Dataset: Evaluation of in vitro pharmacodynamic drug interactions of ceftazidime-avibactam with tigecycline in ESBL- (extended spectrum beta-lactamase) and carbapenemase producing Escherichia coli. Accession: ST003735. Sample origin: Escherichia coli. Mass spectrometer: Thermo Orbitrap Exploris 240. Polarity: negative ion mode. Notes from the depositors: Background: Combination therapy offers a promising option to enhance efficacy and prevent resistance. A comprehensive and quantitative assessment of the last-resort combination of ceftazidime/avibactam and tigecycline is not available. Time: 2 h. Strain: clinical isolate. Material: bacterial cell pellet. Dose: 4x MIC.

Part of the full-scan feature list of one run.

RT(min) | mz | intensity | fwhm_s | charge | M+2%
1.40 | 197.0583 | 1.5e5 | 16 | - | -
1.40 | 150.0311 | 1.5e5 | 14 | - | -
1.40 | 123.0202 | 1.4e5 | 3 | - | -
1.40 | 94.0412 | 1.4e5 | 6 | - | -
1.40 | 86.0248 | 1.2e5 | 4 | - | -
1.40 | 337.2060 | 1.2e5 | 20 | - | -
1.40 | 185.0583 | 9.0e4 | 6 | - | -
1.40 | 84.0092 | 8.4e4 | 6 | - | -
1.40 | 316.9281 | 8.4e4 | 9 | - | -
1.40 | 102.0643 | 7.9e4 | 11 | - | -
1.40 | 60.0199 | 7.7e4 | 9 | - | -
1.40 | 461.2946 | 7.7e4 | 7 | - | -
1.40 | 156.0053 | 7.3e4 | 12 | - | -
1.40 | 381.2323 | 7.2e4 | 11 | - | -
1.41 | 162.0675 | 2.5e5 | 13 | - | -
1.41 | 187.0628 | 2.5e5 | 13 | - | -
1.41 | 337.1846 | 1.0e5 | 11 | - | -
1.41 | 162.9826 | 1.0e5 | 11 | - | -
1.41 | 199.0627 | 8.5e4 | 7 | - | -
1.41 | 118.9927 | 7.5e4 | 5 | - | -
1.42 | 107.0381 | 5.2e5 | 4 | - | -
1.42 | 138.0675 | 3.8e5 | 4 | - | -
1.42 | 305.2158 | 2.8e5 | 11 | - | -
1.42 | 162.0787 | 1.9e5 | 14 | - | -
1.42 | 263.1290 | 1.4e5 | 3 | - | -
1.42 | 307.1589 | 1.2e5 | 9 | - | -
1.42 | 321.1744 | 9.3e4 | 6 | - | -
1.42 | 241.1208 | 9.0e4 | 10 | - | -
1.42 | 93.0459 | 7.6e4 | 7 | - | -
1.42 | 336.8988 | 7.4e4 | 14 | - | -
1.43 | 116.9287 | 2.0e6 | 12 | - | -
1.43 | 291.2002 | 4.7e5 | 9 | 1 | -
1.43 | 185.1549 | 3.2e5 | 22 | - | -
1.43 | 309.1533 | 2.5e5 | 10 | - | -
1.43 | 299.2593 | 1.7e5 | 8 | - | -
1.43 | 258.9581 | 1.3e5 | 12 | - | -
1.43 | 180.0337 | 1.2e5 | 12 | - | -
1.43 | 342.9984 | 1.2e5 | 14 | - | -
1.43 | 172.1426 | 9.8e4 | 14 | - | -
1.43 | 169.1237 | 9.3e4 | 9 | - | -
